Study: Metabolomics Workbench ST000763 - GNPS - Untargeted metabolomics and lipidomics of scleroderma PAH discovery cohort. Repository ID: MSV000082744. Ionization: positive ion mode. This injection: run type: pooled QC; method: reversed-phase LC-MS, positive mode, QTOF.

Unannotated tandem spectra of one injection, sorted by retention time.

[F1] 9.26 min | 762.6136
463.3784;52 465.3943;100
467.4069;9 489.3938;6
491.4090;40 517.4270;16
519.4413;19 545.4555;33
547.4746;11 573.4868;36
575.5022;11 601.5192;55
680.6211;32 745.6342;18

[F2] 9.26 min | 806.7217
88.1131;17 184.0707;1
343.2577;1 415.2711;1
495.4358;9 521.4547;2
547.4667;2 549.4912;6
575.5023;17 577.5193;10
603.5327;5 702.6049;7
789.6525;2 806.7152;100

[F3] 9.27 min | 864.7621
261.2215;6 547.4705;4
549.4815;4 551.5016;29
565.4771;6 573.4860;35
575.4991;4 577.5164;10
591.4915;11 593.5049;3
811.7137;12 829.7252;77
847.7318;7 864.7588;100

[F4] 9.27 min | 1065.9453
149.0228;11 184.0679;12
279.1576;12 310.3123;10
391.2844;100 640.6273;54
675.6579;16 675.6752;14
881.7654;15 895.7504;28
922.7770;8 980.6917;9
1048.8434;6 1048.8745;31

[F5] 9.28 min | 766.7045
88.1136;56 100.1134;6
102.1288;100 369.3510;6
465.3891;4 467.4025;5
548.4650;4 581.5427;6
605.5341;4 661.6724;15
679.6734;5 681.6230;60
748.6810;7 749.6262;8

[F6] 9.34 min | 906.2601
207.0315;1 221.0845;3
266.9968;1 281.0503;3
295.1019;1 341.0173;4
355.0695;11 415.0342;1
429.0874;17 503.1067;2
604.5381;1 624.5077;1
889.2364;1 906.2582;100

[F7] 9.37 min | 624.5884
88.1142;1 311.3037;1
323.2955;62 325.3127;41
339.2891;1 340.3603;3
346.2858;1 571.5586;1
589.5624;1 589.6337;2
607.5724;9 607.6052;3
607.6329;1 624.5963;100

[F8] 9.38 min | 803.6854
59.0634;4 88.1134;1
219.1741;1 265.2729;2
413.2661;65 506.4483;1
718.6011;6 743.4574;4
743.5961;1 743.6268;2
767.6216;1 785.6548;1
785.7489;15 803.6860;100

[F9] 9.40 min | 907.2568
221.0813;2 281.0490;2
341.0164;2 342.0154;2
355.0677;6 356.0724;3
429.0891;7 430.0865;8
603.5198;2 625.5198;2
872.7730;2 890.2153;1
890.6854;4 907.2549;100

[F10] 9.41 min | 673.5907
135.1186;2 147.1183;3
161.1325;2 163.1469;1
189.1628;2 229.1899;2
233.2247;2 243.2102;3
273.2520;2 305.2483;9
367.3372;15 369.3510;83
655.6372;3 673.5879;100

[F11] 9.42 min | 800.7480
236.2339;2 264.2668;16
479.4069;5 481.4231;5
502.4936;16 503.4066;2
522.5233;2 527.4023;2
543.4370;3 599.5014;4
718.6058;32 782.7354;100
783.6476;4 800.7438;39

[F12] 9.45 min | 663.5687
147.1184;3 161.1322;3
175.1463;2 243.2146;2
277.2159;12 293.2120;3
294.2112;2 295.2275;31
369.3508;100 495.2683;3
551.3290;3 562.4053;3
576.4138;6 663.5632;88

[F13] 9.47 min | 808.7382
88.1133;35 184.0732;1
509.4187;1 521.4556;2
535.4368;1 549.4872;10
551.5018;1 577.5192;32
757.5920;1 773.6176;1
791.6810;1 806.1359;1
808.7328;100

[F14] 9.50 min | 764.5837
183.1740;2 263.2375;4
465.3933;52 467.4090;85
491.4091;26 493.4245;50
519.4402;83 521.4562;33
547.4710;100 549.4868;5
575.5026;43 603.5344;8
747.6472;7 762.2346;2

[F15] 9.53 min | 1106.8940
369.3500;27 405.2533;1
421.2557;1 423.2611;1
685.4965;1 685.5200;2
703.5138;24 1025.6050;1
1071.8384;2 1071.8680;2
1071.9017;2 1089.8616;3
1089.9023;1 1106.8938;100

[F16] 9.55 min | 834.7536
88.1134;29 521.4594;2
523.4722;2 547.4701;2
549.4882;6 561.3448;1
561.4520;1 575.5026;19
577.5197;6 603.5357;10
817.6909;2 834.7489;100

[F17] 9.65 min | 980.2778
221.0825;3 281.0504;6
291.2311;3 295.1030;1
341.0168;3 355.0701;6
415.0394;2 429.0873;9
503.1095;8 655.4931;3
822.6658;3 898.6932;3
963.7275;35 980.2781;100

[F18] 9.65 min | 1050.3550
88.1121;21 184.0719;65
185.0794;4 821.6490;9
822.6279;5 822.6650;29
896.6817;4 897.7090;4
937.5543;13 988.6796;4
999.8138;6 1006.5954;6
1015.8120;6 1050.3580;100

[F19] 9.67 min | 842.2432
263.2368;2 355.0719;3
371.1023;3 543.4415;7
545.4561;100 547.4702;24
571.4700;25 573.4871;5
597.4871;7 599.5013;55
601.5184;5 807.6852;4
825.6949;40 842.2502;5

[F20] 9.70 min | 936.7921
88.1134;8 337.2720;1
339.2895;6 575.5046;1
601.5203;3 615.4981;11
623.5040;9 625.5201;100
627.5321;3 637.4877;3
649.5250;1 663.4993;1
901.7216;2 919.7371;29

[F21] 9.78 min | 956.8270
88.1131;12 623.4979;4
635.5115;3 659.5201;3
794.7977;2 798.6635;6
871.6841;9 873.6849;4
874.6962;100 897.6519;3
898.6677;3 898.7032;8
921.7736;3 939.7427;3

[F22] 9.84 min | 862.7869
88.1135;43 313.2729;1
547.4781;1 549.4876;7
551.5025;3 563.4701;1
575.5048;18 577.5184;13
589.4831;2 603.5322;7
845.7174;4 860.0196;1
862.7778;100

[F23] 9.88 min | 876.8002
74.0987;2 88.1133;2
102.1284;22 572.4556;1
575.4916;1 575.5192;1
577.5081;2 577.5265;3
589.5328;2 601.5157;2
603.5465;2 859.6908;2
859.8245;2 876.7957;100

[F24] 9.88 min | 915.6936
88.1133;29 89.1166;3
578.5166;2 599.5062;1
600.5112;2 601.5208;2
602.5195;4 849.6881;1
898.7416;1 912.8749;1
912.9238;1 915.6824;100

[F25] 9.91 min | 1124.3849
88.1131;21 850.7267;4
1029.7380;5 1106.6227;5
1124.3728;100

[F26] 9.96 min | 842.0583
88.1138;22 102.1256;70
102.1314;9 521.4603;42
549.4738;86 571.4607;22
575.5031;22 575.5269;22
741.0070;100 825.7021;53

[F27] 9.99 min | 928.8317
74.0977;1 88.1131;2
100.1127;1 102.1283;24
647.4956;1 648.6229;1
817.5093;1 863.5956;1
893.6317;1 910.8487;1
911.7368;2 925.8163;1
926.7351;2 928.8263;100

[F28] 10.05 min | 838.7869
88.1135;27 495.4387;1
496.4351;1 522.4575;2
523.4730;1 551.5002;4
579.5160;1 579.5350;1
761.5057;1 773.5403;1
778.7027;1 821.6981;1
836.1345;1 838.7794;100

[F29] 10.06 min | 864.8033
88.1134;38 549.4872;1
551.5042;3 575.5063;1
577.5184;11 584.4722;1
591.4937;1 605.5489;2
847.7343;1 864.7936;100

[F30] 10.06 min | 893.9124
88.1131;100 89.1173;31
116.1435;19 576.3809;10
577.5142;11 578.5193;10
604.5312;9 605.5497;20
606.5421;11 828.6631;46
858.7097;48 864.7147;11
876.7375;26 890.9436;15

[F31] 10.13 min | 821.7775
520.4447;10 521.4574;22
522.4609;38 523.4728;59
524.4752;94 547.4728;49
548.4755;100 549.4884;16
550.4919;31 575.5042;37
576.5067;85 578.5231;18
604.5381;20 804.7159;8

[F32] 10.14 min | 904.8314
60.0839;1 74.0987;2
88.1130;3 102.1288;34
575.5096;1 587.5026;1
589.5164;1 599.4923;1
603.5255;1 622.4797;1
886.8304;1 886.8653;1
901.9191;1 904.8242;100

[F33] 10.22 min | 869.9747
88.1122;73 89.1128;8
236.2361;39 263.2321;9
265.2717;28 575.4648;14
575.5071;27 588.6036;69
599.4941;28 782.5358;64
851.7068;50 855.7527;100

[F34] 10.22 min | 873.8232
261.2211;12 313.2740;8
573.4861;44 574.4894;64
575.5006;69 576.5035;94
577.5167;50 578.5198;70
599.5011;66 600.5046;94
601.5181;24 602.5196;37
838.7363;20 856.7441;100

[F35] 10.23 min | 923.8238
575.5026;37 576.5056;58
577.5182;72 578.5209;100
601.5186;14 602.5229;25
603.5338;10 604.5373;19
623.5028;17 624.5070;35
626.5217;19 649.5181;21
650.5216;48 906.7614;55

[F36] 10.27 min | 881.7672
102.1285;24 103.1317;3
339.2918;1 575.5015;1
577.5181;1 597.4834;1
599.5010;4 601.5193;1
603.5333;2 625.5155;2
863.7473;3 881.7578;100

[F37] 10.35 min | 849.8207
263.2365;4 547.4730;3
548.4769;6 549.4882;31
550.4912;49 551.5028;51
552.5056;71 575.5021;69
576.5057;100 577.5184;20
578.5213;37 603.5356;7
604.5385;19 832.7493;8

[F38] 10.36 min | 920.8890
88.1135;49 89.1160;12
102.1284;9 603.5464;2
613.8921;23 614.8953;76
615.9001;100 616.9000;58
918.4059;2

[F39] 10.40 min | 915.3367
609.8658;7 610.8725;60
611.8788;63 612.8851;44
613.8912;18 614.8954;3
912.4029;1 915.3312;100

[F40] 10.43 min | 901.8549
576.5074;8 577.5194;17
578.5222;28 599.5026;37
600.5058;55 601.5169;72
602.5200;100 603.5334;65
604.5359;92 606.5509;18
627.5342;16 628.5381;35
866.7678;15 884.7764;91

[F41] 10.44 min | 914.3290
591.5316;2 592.5356;5
593.5357;3 608.8571;2
609.8672;24 610.8723;28
611.8795;21 612.8864;12
613.8923;5 615.5319;2
895.8668;7 896.8742;7
897.7833;3 914.3303;100

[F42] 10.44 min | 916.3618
610.8734;8 611.8801;100
612.8871;94 613.8905;34
614.8934;4

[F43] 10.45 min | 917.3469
611.8774;6 612.8846;59
613.8923;33 614.8947;3
917.3453;100

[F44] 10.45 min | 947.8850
88.1132;2 89.1160;1
102.1282;22 103.1314;3
881.7399;1 947.8797;100

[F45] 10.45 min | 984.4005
60.0832;2 88.1132;7
100.1124;3 102.1281;100
984.4046;42

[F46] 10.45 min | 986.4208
60.0826;1 88.1138;18
89.1136;2 102.1281;46
103.0881;1 103.1303;8
104.0662;1 104.1329;1
116.1446;2 603.5493;2
933.6873;2 986.4200;100

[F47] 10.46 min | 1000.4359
88.1133;37 102.1295;34
116.1432;15 653.5437;18
655.5811;18 699.5281;21
894.8760;21 895.8729;24
912.8953;19 913.8837;33
931.7824;13 965.6528;19
983.8270;26 1000.4393;100

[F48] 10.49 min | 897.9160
88.1134;100 89.1167;28
563.5043;6 565.5172;7
575.5086;10 576.5018;14
577.5261;7 589.5100;6
598.4915;9 599.5002;15
600.5103;24 600.6032;6
829.7271;13 880.7475;22

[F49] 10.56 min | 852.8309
239.2372;1 549.4890;2
550.4886;7 551.5015;25
552.5067;57 553.5092;58
577.5187;27 578.5225;87
579.5249;100 580.5345;4
581.5413;4 606.5515;3
607.5587;6 835.7670;3

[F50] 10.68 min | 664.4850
147.1115;3 161.1319;4
175.1472;2 287.2744;5
367.3462;2 369.3523;100
576.4250;3 577.4016;4
577.4253;3 608.4031;5
629.5336;8 646.5783;2
647.4390;3 647.5753;6

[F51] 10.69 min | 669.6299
135.1170;1 147.1162;2
148.1198;2 149.1288;1
161.1331;2 162.1352;2
244.2148;2 245.2191;1
260.2457;1 369.3526;24
370.3561;80 371.3593;100
372.3629;47 669.6284;61

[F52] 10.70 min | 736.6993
88.0772;6 88.1132;90
178.9993;3 334.1719;1
431.2808;7 449.2802;1
683.5649;3 701.5745;20
718.6055;2 719.5619;3
719.5903;3 719.6991;2
734.3333;2 736.6911;100

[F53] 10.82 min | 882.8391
551.5032;11 552.5084;39
553.5077;37 578.5286;10
579.5331;46 580.5290;61
581.5368;51 582.5400;42
583.5444;26 605.5515;19
606.5508;10 607.5572;45
608.5617;95 609.5693;100

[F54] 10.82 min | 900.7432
575.5042;2 577.5168;6
599.5029;12 601.5185;100
602.5182;4 603.5336;53
605.5494;3 627.5281;7
865.7713;4 883.7743;26

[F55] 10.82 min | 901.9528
578.5272;6 600.4749;4
600.5102;13 601.5174;50
602.5232;100 602.6230;47
603.5353;36 604.5393;59
604.6107;6 627.5529;4
628.5334;10 866.7667;7
884.7713;24 884.8760;18

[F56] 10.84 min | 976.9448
88.1134;100 89.1169;15
102.1293;35 958.8865;7
973.7613;6

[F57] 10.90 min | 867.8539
253.2514;2 566.5237;1
579.5351;68 580.5380;100
594.5528;1 865.0538;1

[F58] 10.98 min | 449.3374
59.0633;42 88.1148;4
102.1292;19 151.0283;1
251.1346;1 278.1408;1
350.3448;3 362.2496;1
366.1768;3 366.1989;3
366.2166;1 388.2293;2
414.2975;2 449.3409;100

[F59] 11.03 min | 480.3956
88.1129;91 89.1155;33
90.1182;4 102.1243;2
480.3954;100

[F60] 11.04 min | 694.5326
147.1171;1 253.2547;1
257.2245;1 369.3510;34
370.3481;2 371.3536;1
395.3698;1 397.3818;8
407.2516;3 579.5330;100
694.5372;25

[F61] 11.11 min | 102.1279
53.0052;1 57.0733;2
58.0681;16 59.9008;1
60.0477;53 60.0845;42
72.0817;3 74.0990;10
84.0854;1 102.1293;100

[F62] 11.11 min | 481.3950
88.1145;58 89.1148;32
90.1190;10 102.1235;2
102.1308;1 394.2371;13
413.2646;21 481.3992;100

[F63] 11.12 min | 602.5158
88.1135;39 102.1294;1
217.1099;1 385.3300;1
555.2411;2 585.3169;1
602.5198;100

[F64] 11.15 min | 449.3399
59.0625;98 88.1107;10
102.1286;30 306.1342;7
311.3546;2 449.3445;100

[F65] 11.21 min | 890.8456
547.4693;1 561.5119;1
575.5016;8 577.5160;2
589.5562;12 591.5682;35
593.5883;43 603.5318;9
605.5606;1 617.5869;40
619.6053;7 645.6133;10
873.8339;9 890.8411;100

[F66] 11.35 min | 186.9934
54.9401;4 85.9457;4
104.9926;100 113.9466;4
113.9758;4 127.0897;4
127.1235;4 127.9555;41
128.0929;5 145.0956;29
145.9634;8 169.9659;63
172.0958;3 186.9939;69

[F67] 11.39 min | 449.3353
59.0630;100 88.1130;7
102.1292;15 103.1323;1
221.1072;1 362.2119;5
366.2238;8 369.3031;4
371.9701;2 389.0939;2
389.1277;3 407.3113;1
414.2807;3 431.0977;2

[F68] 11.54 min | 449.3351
59.0628;100 88.1129;6
102.1297;11 320.1612;1
326.9434;2 337.2368;1
344.9833;1 350.3439;2
362.2260;4 366.2109;2
366.2514;2 372.1045;2
379.9125;2 431.3938;1

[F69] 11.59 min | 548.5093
88.1131;5 102.1282;5
107.0494;16 149.0590;35
163.1088;4 167.0709;17
205.1239;6 219.1782;4
419.3517;89 468.3813;3
475.4155;100 489.2550;5
531.4709;20 548.5017;89

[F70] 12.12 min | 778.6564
221.0475;17 237.0439;3
369.3512;3 461.2938;6
473.3307;28 489.3236;3
491.3411;3 713.5745;3
725.6101;11 731.5895;3
743.6228;95 760.6477;4
761.6301;12 778.6589;100

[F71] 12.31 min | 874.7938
263.2371;1 573.4894;1
575.5032;23 576.5041;1
577.5175;20 600.5079;1
601.5192;24 603.5300;2
857.7547;4 857.8996;1
871.9817;1 874.7840;100

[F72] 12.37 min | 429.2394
88.1134;8 89.1163;1
102.1288;7 103.1319;3
163.1100;2 165.0910;9
177.0905;1 205.1202;1
342.1999;1 371.1689;1
383.3345;3 411.3574;1
429.2403;100

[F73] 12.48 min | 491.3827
55.0559;2 59.0629;5
83.0865;5 88.1135;8
100.1133;73 101.0710;3
101.1084;100 102.1293;11
392.2863;7 404.2311;2
408.2250;6 408.2450;11
431.2483;3 431.2649;3

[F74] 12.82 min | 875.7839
575.5023;9 576.5069;18
577.5201;8 578.5223;16
601.5175;9 602.5231;19
603.5332;1 604.5411;2
840.7545;1 858.7615;4
875.7863;100

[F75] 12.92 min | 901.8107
339.2921;1 578.5225;1
599.4978;1 600.4807;1
600.5049;2 601.5139;12
602.5206;24 603.5334;6
604.5388;12 621.4874;1
628.5472;1 866.7687;1
884.7717;7 901.8024;100

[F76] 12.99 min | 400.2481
88.1131;100 102.1285;3
271.1558;5 311.2946;1
383.2811;7 400.2497;48

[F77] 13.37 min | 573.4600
59.0626;17 88.1142;1
182.1634;2 252.9851;1
253.9823;2 356.2792;3
414.2680;2 415.2821;1
455.2202;2 513.1919;5
513.2194;3 522.3003;2
538.3193;2 573.4650;100

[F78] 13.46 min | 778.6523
193.0172;3 221.0475;18
237.0426;4 461.2943;7
473.3293;32 489.3218;3
491.3420;3 713.5775;4
725.6074;11 731.5836;3
743.6215;97 760.6443;4
761.6342;13 778.6583;100

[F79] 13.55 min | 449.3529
59.0631;100 88.1131;2
102.1279;7 366.2122;2

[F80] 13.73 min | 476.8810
102.1270;29 128.9517;57
263.0208;52 269.0339;37
329.8506;29 394.2175;48
394.2399;45 398.8474;87
416.8487;72 416.9304;66
416.9780;66 459.2769;52
460.2904;100 476.8749;84

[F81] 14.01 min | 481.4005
88.1131;65 89.1165;30
90.1196;6 102.1289;1
256.9971;1 373.9649;1
394.2420;3 413.2675;21
481.3997;100

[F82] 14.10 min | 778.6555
193.0163;3 221.0480;18
237.0428;4 461.2935;6
473.3296;30 489.3256;4
491.3418;3 713.5745;4
725.6124;11 731.5822;3
743.6226;100 760.6431;3
761.6340;11 778.6581;100

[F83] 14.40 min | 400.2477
88.1134;100 102.1284;4
271.1530;6 279.9346;1
311.2943;2 313.1945;2
339.9771;2 383.2797;7
400.2498;44

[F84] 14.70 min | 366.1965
88.1132;70 102.1287;2
201.0462;11 223.1094;2
279.0937;100 279.1846;1
282.1825;1 314.9280;1
331.2528;3 349.2582;2
349.2890;2 366.2008;32

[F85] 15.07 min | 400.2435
88.1132;100 102.1289;3
121.0666;1 271.1543;6
311.2921;3 339.9668;3
383.2792;9

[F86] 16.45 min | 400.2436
88.1133;100 102.1282;3
121.0649;1 271.1566;5
311.2957;3 315.1902;1
382.2971;1 383.2820;9

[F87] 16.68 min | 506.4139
74.0983;1 88.1132;20
102.1289;5 116.1437;100
506.4204;48

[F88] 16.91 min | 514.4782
88.1132;86 102.1301;2
116.1433;3 301.1419;3
413.2658;68 429.2407;4
456.3504;1 497.4171;2
514.4833;100

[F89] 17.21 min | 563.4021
88.1133;19 89.1157;1
102.1287;1 173.0821;10
393.2265;2 413.2673;32
476.2886;5 503.1215;1
503.1643;1 503.1864;1
503.2545;2 503.2796;5
503.2972;1 563.4052;100

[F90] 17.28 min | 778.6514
193.0163;3 221.0469;18
237.0422;4 461.2939;6
473.3283;30 489.3227;4
491.3454;3 713.5750;3
725.6087;10 731.5776;2
743.6208;100 760.6483;3
761.6334;12 778.6577;92

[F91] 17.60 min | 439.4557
88.1133;100 89.1175;2
102.1279;7 116.1419;1
338.2056;6 352.2015;5
352.2218;2 352.2376;2
352.3549;15 356.2104;2
356.2675;1 398.2897;2
422.3575;5 439.4615;70
